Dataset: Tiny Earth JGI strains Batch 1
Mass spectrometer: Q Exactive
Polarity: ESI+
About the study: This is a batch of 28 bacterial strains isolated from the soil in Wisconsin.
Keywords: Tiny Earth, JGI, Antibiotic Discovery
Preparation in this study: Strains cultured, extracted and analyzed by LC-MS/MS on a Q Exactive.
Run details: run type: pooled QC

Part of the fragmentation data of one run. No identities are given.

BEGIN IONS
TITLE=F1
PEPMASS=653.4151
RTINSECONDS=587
70.067 100
72.082 17
86.098 14
120.083 9
136.078 6
217.137 7
229.158 13
230.117 7
244.132 6
383.233 7
END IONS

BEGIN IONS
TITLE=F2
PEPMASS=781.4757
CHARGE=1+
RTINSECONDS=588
70.067 100
72.082 11
86.098 13
120.083 18
183.152 7
217.137 13
229.158 21
244.132 14
245.132 10
383.234 11
END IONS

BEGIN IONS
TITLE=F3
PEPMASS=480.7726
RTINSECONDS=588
70.067 100
71.070 4
72.082 60
84.046 11
86.098 9
120.083 9
171.152 10
199.110 7
227.106 8
229.158 5
END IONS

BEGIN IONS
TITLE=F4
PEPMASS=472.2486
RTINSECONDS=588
70.067 100
71.070 4
72.082 66
84.046 12
86.098 8
120.083 9
171.152 10
199.111 8
217.137 5
227.106 8
END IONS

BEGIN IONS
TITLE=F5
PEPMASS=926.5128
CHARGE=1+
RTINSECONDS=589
70.067 100
86.098 11
120.083 32
136.078 11
155.084 15
217.136 26
227.106 10
229.158 26
245.132 22
383.233 16
END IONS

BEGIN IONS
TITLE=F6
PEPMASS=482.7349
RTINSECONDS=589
70.067 100
72.082 58
84.046 10
86.098 9
118.088 8
120.083 10
171.151 13
199.110 8
227.105 10
344.185 7
END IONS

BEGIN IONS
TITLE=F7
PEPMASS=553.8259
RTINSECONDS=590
70.067 100
71.070 4
72.082 58
84.046 12
86.098 7
120.083 9
171.151 5
199.110 5
217.136 4
227.105 4
END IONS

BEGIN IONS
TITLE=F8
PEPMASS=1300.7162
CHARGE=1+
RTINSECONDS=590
155.084 38
183.152 46
229.158 33
337.229 48
365.224 31
594.334 38
1124.653 48
1125.656 30
1146.635 100
1147.638 53
END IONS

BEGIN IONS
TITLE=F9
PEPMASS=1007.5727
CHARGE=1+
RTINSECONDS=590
70.067 100
120.083 39
155.084 17
217.136 31
227.106 12
229.158 30
245.132 26
342.185 14
383.234 18
926.508 15
END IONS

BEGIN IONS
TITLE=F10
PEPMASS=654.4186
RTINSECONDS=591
70.067 100
72.082 18
86.098 14
120.083 9
136.078 6
155.084 5
217.137 6
229.158 12
230.117 7
383.233 8
END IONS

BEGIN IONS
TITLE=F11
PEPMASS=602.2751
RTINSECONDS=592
70.067 100
71.070 4
72.082 41
84.046 10
86.098 10
120.083 10
171.151 6
217.136 5
227.105 4
229.157 4
END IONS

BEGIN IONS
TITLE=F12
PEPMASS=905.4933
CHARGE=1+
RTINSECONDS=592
70.067 100
86.098 11
120.083 21
136.078 13
155.084 18
217.137 24
227.106 10
229.158 39
245.132 17
383.234 26
END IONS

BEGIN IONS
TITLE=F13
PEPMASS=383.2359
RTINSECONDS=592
70.067 100
72.082 52
86.098 14
116.073 10
118.088 15
120.083 10
171.152 14
227.106 9
229.158 9
344.184 11
END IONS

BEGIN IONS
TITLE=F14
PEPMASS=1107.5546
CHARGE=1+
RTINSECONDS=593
120.083 100
155.084 70
183.152 78
217.137 85
229.158 60
245.132 88
337.229 74
342.186 59
365.224 55
926.511 72
END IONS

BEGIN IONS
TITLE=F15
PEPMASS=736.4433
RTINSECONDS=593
70.067 100
72.082 12
86.098 13
120.083 11
155.084 7
183.152 7
217.137 8
229.158 18
230.117 6
383.234 10
END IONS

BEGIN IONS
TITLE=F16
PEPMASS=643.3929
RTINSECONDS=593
70.067 100
72.082 28
84.046 6
86.098 13
120.083 12
136.078 5
217.136 6
229.157 10
230.116 7
383.233 5
END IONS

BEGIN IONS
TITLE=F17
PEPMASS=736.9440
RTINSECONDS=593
70.067 100
72.083 11
86.098 13
120.083 9
136.078 5
155.084 5
183.152 5
217.137 5
229.158 12
383.233 6
END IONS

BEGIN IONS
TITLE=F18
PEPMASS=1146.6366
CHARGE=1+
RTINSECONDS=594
120.083 100
155.084 57
183.152 73
217.137 78
229.158 59
245.132 77
337.229 68
342.187 50
365.224 48
926.512 62
END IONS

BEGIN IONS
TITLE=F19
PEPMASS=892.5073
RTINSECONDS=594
70.067 100
86.098 10
120.083 16
136.078 13
155.084 21
217.137 23
229.158 48
245.132 15
286.180 12
383.234 35
END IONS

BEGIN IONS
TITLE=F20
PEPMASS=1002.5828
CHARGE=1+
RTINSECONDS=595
70.067 100
120.083 16
127.089 11
136.078 15
155.084 23
217.137 23
229.158 45
245.132 14
286.180 11
383.234 31
END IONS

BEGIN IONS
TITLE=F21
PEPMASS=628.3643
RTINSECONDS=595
70.067 100
72.082 21
86.098 14
120.083 10
136.078 6
183.152 6
217.136 6
229.158 14
230.116 8
383.233 6
END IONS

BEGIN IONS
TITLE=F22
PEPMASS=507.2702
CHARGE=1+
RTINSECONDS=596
70.067 100
72.082 28
86.098 15
116.072 8
120.083 13
136.078 15
217.136 6
229.158 16
230.116 11
383.233 5
END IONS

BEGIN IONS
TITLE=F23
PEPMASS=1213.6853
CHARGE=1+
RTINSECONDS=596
120.083 72
155.084 77
183.152 98
217.137 62
229.159 78
230.117 47
245.132 57
337.229 100
365.224 74
594.334 68
END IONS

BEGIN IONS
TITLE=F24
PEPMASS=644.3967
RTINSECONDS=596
70.067 100
72.082 16
86.098 14
120.083 10
136.078 7
183.152 7
217.136 7
229.158 16
230.116 11
383.233 7
END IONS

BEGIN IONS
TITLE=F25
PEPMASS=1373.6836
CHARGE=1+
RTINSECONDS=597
120.083 43
155.084 79
183.152 94
212.107 44
229.159 100
230.117 52
337.229 90
365.224 65
440.258 44
594.334 88
END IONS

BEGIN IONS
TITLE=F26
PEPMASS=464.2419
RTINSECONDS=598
70.067 100
72.082 24
86.098 16
116.072 9
120.083 13
136.078 20
217.136 6
229.158 21
230.116 19
383.233 5
END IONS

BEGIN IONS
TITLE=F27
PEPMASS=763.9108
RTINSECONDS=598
70.067 100
72.082 7
86.098 12
120.083 10
136.078 5
155.084 6
183.152 5
217.137 7
229.158 24
383.234 10
END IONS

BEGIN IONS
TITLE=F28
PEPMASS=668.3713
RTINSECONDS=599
70.067 100
72.082 8
86.098 13
120.083 7
136.078 7
155.084 6
183.152 7
217.136 6
229.158 18
230.116 12
END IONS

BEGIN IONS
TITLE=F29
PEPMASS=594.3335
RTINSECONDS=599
70.067 100
72.082 11
86.098 14
120.083 7
136.078 8
155.084 5
183.152 6
217.136 5
229.158 20
230.116 17
END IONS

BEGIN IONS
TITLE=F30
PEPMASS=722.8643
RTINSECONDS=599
70.067 100
72.082 8
86.098 11
120.083 8
155.084 6
183.152 6
217.136 7
229.158 28
230.116 6
383.233 11
END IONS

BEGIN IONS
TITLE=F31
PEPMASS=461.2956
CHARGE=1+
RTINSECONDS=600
70.067 100
72.082 16
86.098 16
116.072 7
120.083 9
136.078 16
183.152 6
185.167 5
229.158 24
230.116 33
END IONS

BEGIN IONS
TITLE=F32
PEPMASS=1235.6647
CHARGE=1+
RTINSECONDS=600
120.083 37
155.084 55
167.084 32
183.152 67
212.106 44
229.158 100
230.117 44
337.228 64
365.223 40
594.332 42
END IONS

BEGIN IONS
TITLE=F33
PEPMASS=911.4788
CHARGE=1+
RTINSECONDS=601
70.067 100
120.083 12
136.078 16
155.084 25
183.152 14
217.136 22
229.158 54
245.132 13
286.180 11
383.233 32
END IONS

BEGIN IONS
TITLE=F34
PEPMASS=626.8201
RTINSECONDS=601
70.067 100
71.070 4
72.082 7
86.098 12
120.083 6
136.078 6
155.084 4
183.152 6
229.158 20
230.117 11
END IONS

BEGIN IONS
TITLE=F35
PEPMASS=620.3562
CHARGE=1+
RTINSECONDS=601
70.067 100
71.070 5
72.082 7
86.098 12
120.083 6
136.078 6
155.084 4
183.152 6
229.158 23
230.117 13
END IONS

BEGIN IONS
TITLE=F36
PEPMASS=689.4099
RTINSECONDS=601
70.067 100
71.070 4
72.082 6
86.098 10
120.083 5
136.078 5
183.152 5
217.137 4
229.158 18
230.117 8
END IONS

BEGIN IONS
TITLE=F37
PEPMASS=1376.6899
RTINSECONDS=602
120.083 33
155.084 27
167.084 37
183.152 31
212.106 43
229.158 100
337.228 28
440.256 40
534.226 28
934.426 32
END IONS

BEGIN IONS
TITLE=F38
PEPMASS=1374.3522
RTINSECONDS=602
120.083 32
155.084 26
167.084 37
183.152 31
212.106 42
229.158 100
337.228 27
440.256 38
534.226 26
934.426 33
END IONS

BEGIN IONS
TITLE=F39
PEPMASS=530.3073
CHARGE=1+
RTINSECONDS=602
70.067 100
72.082 11
86.098 14
116.072 6
120.083 9
136.078 7
183.152 5
212.106 5
229.157 32
230.116 16
END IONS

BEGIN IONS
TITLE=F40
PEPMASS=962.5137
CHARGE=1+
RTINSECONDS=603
70.067 100
120.083 11
127.088 12
136.078 16
155.084 28
217.136 22
229.158 61
245.132 13
286.180 12
383.233 37
END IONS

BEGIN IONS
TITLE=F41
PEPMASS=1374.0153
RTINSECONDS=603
120.083 31
167.084 36
183.152 32
212.106 43
229.158 100
337.228 30
440.257 46
534.227 32
594.333 27
934.427 41
END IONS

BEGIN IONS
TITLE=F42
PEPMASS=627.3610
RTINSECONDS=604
70.067 100
72.082 11
86.098 14
120.083 8
136.078 6
155.084 5
183.152 6
229.158 26
230.116 9
383.233 9
END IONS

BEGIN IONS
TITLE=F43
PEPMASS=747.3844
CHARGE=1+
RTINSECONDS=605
70.067 100
72.083 11
86.098 12
120.083 7
136.078 6
155.084 7
183.152 4
217.137 6
229.158 18
383.232 10
END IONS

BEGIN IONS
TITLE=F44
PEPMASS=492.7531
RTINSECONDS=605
70.067 100
72.082 26
86.098 17
116.072 10
120.083 14
136.078 22
217.136 6
229.158 21
230.116 13
383.233 9
END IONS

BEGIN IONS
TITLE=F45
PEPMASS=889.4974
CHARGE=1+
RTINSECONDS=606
70.067 100
136.078 15
155.084 25
217.137 27
229.159 71
245.133 17
286.181 19
383.235 67
384.239 14
627.361 17
END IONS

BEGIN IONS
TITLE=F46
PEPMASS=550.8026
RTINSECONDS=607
70.067 100
72.082 22
86.098 19
116.073 11
120.083 19
136.078 9
217.137 8
229.158 21
230.117 13
383.233 15
END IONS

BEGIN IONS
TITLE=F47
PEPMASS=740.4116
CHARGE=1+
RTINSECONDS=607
70.067 100
72.082 15
86.098 13
120.083 10
136.078 9
155.084 11
217.137 13
229.158 29
245.132 8
383.234 22
END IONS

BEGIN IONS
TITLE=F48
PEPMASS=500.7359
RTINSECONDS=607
70.067 100
72.082 28
86.098 17
116.072 10
120.083 21
136.078 21
217.136 7
229.158 19
230.117 11
383.233 12
END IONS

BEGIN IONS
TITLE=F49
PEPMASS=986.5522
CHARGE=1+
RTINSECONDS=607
70.067 100
120.083 10
127.089 14
136.078 17
155.084 27
217.137 22
229.158 50
245.132 12
286.180 12
383.233 31
END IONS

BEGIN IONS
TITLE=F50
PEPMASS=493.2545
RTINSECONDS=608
70.067 100
72.082 29
86.098 17
116.072 10
120.083 21
136.078 22
217.136 7
229.158 17
230.117 11
383.233 9
END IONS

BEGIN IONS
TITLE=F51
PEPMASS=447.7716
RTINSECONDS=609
70.067 100
72.082 31
86.098 17
116.073 11
120.083 28
136.078 23
217.137 6
229.158 17
230.117 9
383.233 9
END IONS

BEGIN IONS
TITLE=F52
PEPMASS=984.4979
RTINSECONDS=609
70.067 100
127.088 13
136.078 16
155.084 26
217.136 23
227.106 11
229.158 51
245.131 13
286.180 12
383.233 34
END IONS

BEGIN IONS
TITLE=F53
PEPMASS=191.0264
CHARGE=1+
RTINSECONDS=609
70.067 100
72.083 38
86.098 30
98.977 61
116.073 60
116.988 28
120.083 81
136.078 22
143.120 7
171.116 18
END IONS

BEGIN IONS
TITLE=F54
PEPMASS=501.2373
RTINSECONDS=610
70.067 100
72.082 31
86.098 17
116.073 8
120.083 28
136.078 17
217.137 5
229.158 13
230.117 6
383.232 7
END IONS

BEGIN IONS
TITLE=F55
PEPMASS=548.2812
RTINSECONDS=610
70.067 100
72.082 26
86.098 18
116.072 9
120.083 29
136.078 11
217.136 8
229.158 20
230.116 11
383.233 15
END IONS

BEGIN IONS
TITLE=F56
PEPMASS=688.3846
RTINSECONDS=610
70.067 100
72.082 14
86.098 14
120.083 8
136.078 11
155.084 10
217.136 12
229.158 26
230.116 8
383.233 18
END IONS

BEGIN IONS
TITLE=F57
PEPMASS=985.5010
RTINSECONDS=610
70.067 100
127.089 12
136.078 15
155.084 24
217.137 23
227.106 15
229.158 47
245.132 13
286.180 11
383.233 30
END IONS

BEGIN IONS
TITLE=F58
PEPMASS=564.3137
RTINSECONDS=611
70.067 100
72.082 20
86.098 19
116.073 9
120.083 10
136.078 13
217.137 7
229.158 21
230.117 11
383.233 13
END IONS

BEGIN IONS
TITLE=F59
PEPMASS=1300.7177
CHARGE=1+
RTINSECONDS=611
155.084 74
183.153 90
217.137 45
229.159 80
230.118 46
337.229 100
365.224 71
383.235 57
594.335 74
911.479 45
END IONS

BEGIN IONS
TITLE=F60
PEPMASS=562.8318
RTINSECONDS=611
70.067 100
72.082 20
86.098 19
116.073 8
120.083 10
136.078 12
217.137 6
229.158 19
230.117 10
383.233 12
END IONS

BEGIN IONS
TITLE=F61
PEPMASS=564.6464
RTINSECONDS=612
70.067 100
72.082 20
86.098 19
116.073 9
120.083 11
136.078 13
217.137 7
229.158 22
230.117 12
383.233 14
END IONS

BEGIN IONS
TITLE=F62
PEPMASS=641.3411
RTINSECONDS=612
70.067 100
72.082 15
86.098 16
120.083 8
136.078 12
155.084 7
217.136 9
229.158 22
230.117 9
383.233 15
END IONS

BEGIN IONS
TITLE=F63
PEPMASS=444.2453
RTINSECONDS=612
70.067 100
72.082 36
86.098 17
116.072 10
120.083 44
136.078 22
217.136 8
229.158 20
230.116 9
383.233 10
END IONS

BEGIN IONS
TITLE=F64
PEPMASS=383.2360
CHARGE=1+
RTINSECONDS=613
70.067 100
72.082 41
86.098 20
116.073 17
120.083 64
136.078 25
223.111 11
229.158 29
230.117 18
235.147 10
END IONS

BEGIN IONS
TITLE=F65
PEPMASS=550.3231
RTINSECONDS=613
70.067 100
72.082 26
86.098 18
116.072 9
120.083 34
136.078 9
217.136 8
229.158 17
230.116 10
383.233 12
END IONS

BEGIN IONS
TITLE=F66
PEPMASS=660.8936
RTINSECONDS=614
70.067 100
72.082 13
86.098 14
120.083 7
136.078 7
155.084 7
217.137 7
229.158 18
230.117 7
383.232 13
END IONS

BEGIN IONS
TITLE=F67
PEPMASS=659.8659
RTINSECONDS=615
70.067 100
72.082 14
86.098 15
120.083 9
136.078 9
155.084 9
217.137 10
229.158 25
230.117 11
383.233 20
END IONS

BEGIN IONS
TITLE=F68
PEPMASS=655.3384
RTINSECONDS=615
70.067 100
72.082 14
86.098 15
120.083 9
136.078 9
155.084 10
217.137 11
229.158 27
230.117 12
383.233 22
END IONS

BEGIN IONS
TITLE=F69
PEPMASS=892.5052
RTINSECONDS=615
70.067 100
120.083 11
136.078 16
155.084 21
217.137 23
227.106 13
229.158 51
245.132 14
286.180 12
383.233 36
END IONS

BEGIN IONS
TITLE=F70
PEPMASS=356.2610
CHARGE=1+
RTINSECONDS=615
70.067 100
72.082 37
86.098 22
116.073 18
120.083 41
136.078 27
223.111 8
229.158 28
230.117 21
235.147 11
END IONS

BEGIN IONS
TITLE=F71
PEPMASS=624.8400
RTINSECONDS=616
70.067 100
72.082 15
86.098 17
120.083 9
136.078 8
155.084 8
217.137 8
229.158 21
230.117 14
383.233 15
END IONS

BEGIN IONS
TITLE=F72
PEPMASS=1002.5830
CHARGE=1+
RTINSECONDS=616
70.067 100
127.088 12
136.078 16
155.084 25
217.136 24
227.106 15
229.158 49
245.132 13
286.180 12
383.233 33
END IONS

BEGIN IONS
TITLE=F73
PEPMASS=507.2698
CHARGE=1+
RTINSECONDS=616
70.067 100
72.082 29
86.098 17
116.073 8
120.083 21
136.078 16
217.137 5
229.158 13
230.117 10
383.232 8
END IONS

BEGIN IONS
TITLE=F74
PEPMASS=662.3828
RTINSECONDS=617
70.067 100
72.082 14
86.098 15
120.083 9
155.084 8
183.152 7
217.137 8
229.158 21
230.117 12
383.233 16
END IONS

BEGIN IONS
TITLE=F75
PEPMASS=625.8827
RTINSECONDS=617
70.067 100
72.082 15
86.098 17
120.083 9
155.084 8
183.152 8
217.136 8
229.158 20
230.117 16
383.233 14
END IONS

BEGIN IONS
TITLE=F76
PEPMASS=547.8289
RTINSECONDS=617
70.067 100
72.082 21
86.098 19
116.072 9
120.083 19
136.078 8
217.137 6
229.158 18
230.117 18
383.233 12
END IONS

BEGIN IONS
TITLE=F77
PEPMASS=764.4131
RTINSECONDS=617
70.067 100
72.082 11
86.098 14
120.083 9
155.084 11
183.152 8
217.137 11
229.158 26
230.117 10
383.234 16
END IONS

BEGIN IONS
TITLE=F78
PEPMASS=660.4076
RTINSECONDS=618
70.067 100
72.082 13
86.098 14
120.083 9
155.084 8
183.152 8
217.136 8
229.158 21
230.117 14
383.233 15
END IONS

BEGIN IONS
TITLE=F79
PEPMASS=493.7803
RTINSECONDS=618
70.067 100
72.082 24
86.098 19
116.073 10
120.083 15
136.078 16
229.158 17
230.117 19
244.132 6
383.233 8
END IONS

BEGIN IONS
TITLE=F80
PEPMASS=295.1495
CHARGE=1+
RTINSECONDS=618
70.067 100
72.083 31
86.098 28
116.073 32
120.083 44
136.078 26
229.158 54
230.117 55
235.148 20
244.133 14
END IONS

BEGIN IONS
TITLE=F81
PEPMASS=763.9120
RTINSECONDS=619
70.067 100
72.082 11
86.098 15
120.083 9
155.084 10
183.152 8
217.137 10
229.158 25
230.117 11
383.234 16
END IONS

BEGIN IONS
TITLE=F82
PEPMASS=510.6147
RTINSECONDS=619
70.067 100
72.082 22
86.098 19
116.073 9
120.083 11
136.078 14
229.158 17
230.117 16
244.132 5
383.233 8
END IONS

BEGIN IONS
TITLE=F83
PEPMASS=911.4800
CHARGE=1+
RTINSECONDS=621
70.067 100
86.098 12
120.083 11
136.078 13
155.084 21
183.152 11
217.137 19
229.158 46
245.132 11
383.234 31
END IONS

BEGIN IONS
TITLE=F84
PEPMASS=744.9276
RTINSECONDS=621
70.067 100
72.082 13
86.098 14
136.078 8
155.084 10
183.152 8
217.137 8
229.158 16
230.117 14
383.234 10
END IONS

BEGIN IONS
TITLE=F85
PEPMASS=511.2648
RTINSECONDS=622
70.067 100
72.082 23
86.098 22
116.073 11
120.083 10
136.078 14
229.158 19
230.117 29
244.132 8
383.233 9
END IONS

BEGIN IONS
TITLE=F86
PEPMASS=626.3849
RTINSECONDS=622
70.067 100
72.083 16
86.098 16
120.083 6
136.078 5
155.084 6
173.131 6
183.152 5
229.158 7
230.117 14
END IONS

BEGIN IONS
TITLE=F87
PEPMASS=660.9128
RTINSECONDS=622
70.067 100
72.082 16
86.098 15
120.083 7
155.084 8
173.131 8
183.152 7
201.126 7
229.158 10
230.117 17
END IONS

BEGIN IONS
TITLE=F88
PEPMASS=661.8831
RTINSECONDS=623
70.067 100
72.082 16
86.098 15
155.084 7
173.131 7
183.152 7
201.126 7
229.158 9
230.117 16
383.233 6
END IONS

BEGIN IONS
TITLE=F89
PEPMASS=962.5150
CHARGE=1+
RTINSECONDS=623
70.067 100
136.078 15
155.084 26
183.152 13
217.137 21
229.158 49
245.132 13
286.180 11
337.228 13
383.234 33
END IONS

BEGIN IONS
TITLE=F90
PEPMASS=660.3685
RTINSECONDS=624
70.067 100
72.082 16
86.098 13
136.078 7
155.084 9
173.131 15
183.152 10
201.126 12
229.158 8
230.116 29
END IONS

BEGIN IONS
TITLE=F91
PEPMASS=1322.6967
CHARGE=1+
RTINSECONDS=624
155.084 71
183.152 84
201.127 40
217.137 28
230.117 64
252.138 39
337.228 100
365.224 66
594.333 76
595.336 24
END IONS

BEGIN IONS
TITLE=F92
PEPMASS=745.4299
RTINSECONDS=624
70.067 100
72.082 15
86.098 11
136.078 6
155.084 8
173.131 13
183.152 7
201.126 7
229.158 6
230.116 17
END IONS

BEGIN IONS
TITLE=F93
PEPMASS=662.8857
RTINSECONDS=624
70.067 100
72.082 17
86.098 13
136.078 7
155.084 10
173.131 14
183.152 10
201.126 11
229.158 8
230.117 29
END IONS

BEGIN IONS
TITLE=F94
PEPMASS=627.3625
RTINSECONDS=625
70.067 100
72.082 17
86.098 14
136.078 5
155.084 6
173.131 10
183.152 7
201.126 8
229.158 5
230.116 23
END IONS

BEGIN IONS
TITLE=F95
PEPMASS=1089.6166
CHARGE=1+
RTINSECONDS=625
155.084 73
183.152 77
201.126 38
217.137 44
229.158 59
230.117 50
337.228 100
365.223 74
383.234 41
594.333 59
END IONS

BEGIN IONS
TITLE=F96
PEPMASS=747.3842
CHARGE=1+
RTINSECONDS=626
70.067 100
72.082 15
86.098 13
136.078 7
155.084 9
173.131 11
183.152 8
201.126 8
229.158 8
230.117 16
END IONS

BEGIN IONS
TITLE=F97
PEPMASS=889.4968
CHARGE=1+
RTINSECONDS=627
70.067 100
86.098 14
120.083 12
136.078 12
155.084 18
183.152 12
217.137 18
229.158 44
245.133 12
383.235 39
END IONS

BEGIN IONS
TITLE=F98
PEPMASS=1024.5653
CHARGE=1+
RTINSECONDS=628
86.098 34
120.083 31
136.078 37
155.084 51
183.152 37
213.127 30
217.137 42
229.158 100
245.132 31
383.235 74
END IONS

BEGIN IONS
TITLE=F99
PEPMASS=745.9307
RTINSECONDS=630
70.067 100
72.082 11
86.098 19
120.083 7
136.078 7
155.084 6
183.152 7
229.158 10
230.117 7
233.132 7
END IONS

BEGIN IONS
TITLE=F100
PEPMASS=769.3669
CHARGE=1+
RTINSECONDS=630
70.067 100
72.083 10
86.098 21
120.083 8
136.078 7
155.084 6
183.152 7
229.158 11
230.117 6
233.132 10
END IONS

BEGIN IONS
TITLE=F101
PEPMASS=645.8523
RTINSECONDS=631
70.067 100
72.082 14
86.098 23
116.073 8
120.083 8
136.078 7
183.152 7
229.158 11
230.117 10
233.132 11
END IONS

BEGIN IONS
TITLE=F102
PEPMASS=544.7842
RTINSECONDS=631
70.067 100
72.082 17
86.098 25
116.073 11
120.083 8
136.078 9
229.158 14
230.117 9
233.132 8
244.133 6
END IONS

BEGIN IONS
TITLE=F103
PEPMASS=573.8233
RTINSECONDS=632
70.067 100
72.082 16
86.098 24
116.073 10
120.083 9
136.078 8
229.158 15
230.117 9
233.132 9
244.133 7
END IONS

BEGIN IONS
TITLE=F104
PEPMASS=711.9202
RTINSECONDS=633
70.067 100
72.082 12
86.098 21
116.073 7
120.083 8
136.078 7
183.152 7
229.158 11
230.117 8
233.132 9
END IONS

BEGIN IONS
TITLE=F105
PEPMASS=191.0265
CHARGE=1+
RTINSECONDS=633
70.067 66
72.083 16
86.098 26
98.978 100
116.073 67
116.988 56
118.089 7
120.083 11
134.999 14
136.078 6
END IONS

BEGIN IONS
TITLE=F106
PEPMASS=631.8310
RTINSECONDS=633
70.067 100
72.082 15
86.098 22
116.073 9
120.083 9
136.078 7
183.152 7
229.158 13
230.117 9
233.132 9
END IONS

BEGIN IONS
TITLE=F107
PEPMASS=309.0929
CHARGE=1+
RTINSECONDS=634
70.067 100
72.083 22
86.098 31
116.073 46
120.083 12
136.078 10
215.143 11
229.158 67
230.117 35
244.133 20
END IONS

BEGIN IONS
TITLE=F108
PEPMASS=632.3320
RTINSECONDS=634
70.067 100
72.083 15
86.098 22
116.073 8
120.083 9
136.078 7
183.152 6
229.158 11
230.117 7
233.132 6
END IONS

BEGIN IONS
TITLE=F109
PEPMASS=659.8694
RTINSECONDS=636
70.067 100
72.083 15
86.098 20
110.073 6
116.073 7
120.083 9
136.078 6
183.152 6
229.158 10
230.117 7
END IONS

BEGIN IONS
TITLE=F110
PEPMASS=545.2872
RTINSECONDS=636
70.067 100
72.083 18
86.098 23
116.073 12
120.083 9
136.078 7
183.152 5
229.158 15
230.117 8
244.133 6
END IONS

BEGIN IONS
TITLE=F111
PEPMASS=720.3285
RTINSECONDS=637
70.067 100
72.083 12
86.098 20
120.083 9
169.136 7
183.152 7
229.158 12
230.117 8
233.132 6
244.133 6
END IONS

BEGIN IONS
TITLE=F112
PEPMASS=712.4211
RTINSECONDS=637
70.067 100
72.083 13
86.098 20
116.073 6
120.083 9
169.136 7
183.152 8
229.158 12
230.117 9
244.133 6
END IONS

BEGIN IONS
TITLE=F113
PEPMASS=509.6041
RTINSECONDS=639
70.067 100
72.082 22
86.098 24
116.073 16
120.083 11
136.078 8
183.152 6
229.158 22
230.117 17
244.133 8
END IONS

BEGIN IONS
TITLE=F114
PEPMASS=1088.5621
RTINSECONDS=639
86.098 63
120.083 58
155.084 75
183.152 82
217.137 57
226.123 47
229.159 100
337.229 69
365.224 53
383.235 62
END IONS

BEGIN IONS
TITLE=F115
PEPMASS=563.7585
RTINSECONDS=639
70.067 100
72.082 21
86.098 22
116.073 11
120.083 9
136.078 7
183.152 6
229.158 16
230.117 12
244.133 6
END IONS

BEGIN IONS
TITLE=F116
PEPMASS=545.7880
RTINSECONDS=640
70.067 100
72.083 20
86.098 22
116.073 17
120.083 11
136.078 8
183.152 7
229.158 23
230.117 19
244.133 9
END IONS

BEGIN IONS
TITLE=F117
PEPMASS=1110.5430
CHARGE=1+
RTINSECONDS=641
155.084 81
183.152 91
211.111 100
229.159 96
233.132 61
337.229 80
365.224 61
383.235 66
453.217 62
600.288 64
END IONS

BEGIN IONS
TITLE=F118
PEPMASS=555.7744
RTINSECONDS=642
70.067 100
71.070 4
72.083 17
86.098 21
116.073 15
120.083 9
136.078 6
183.152 4
229.158 10
230.117 8
END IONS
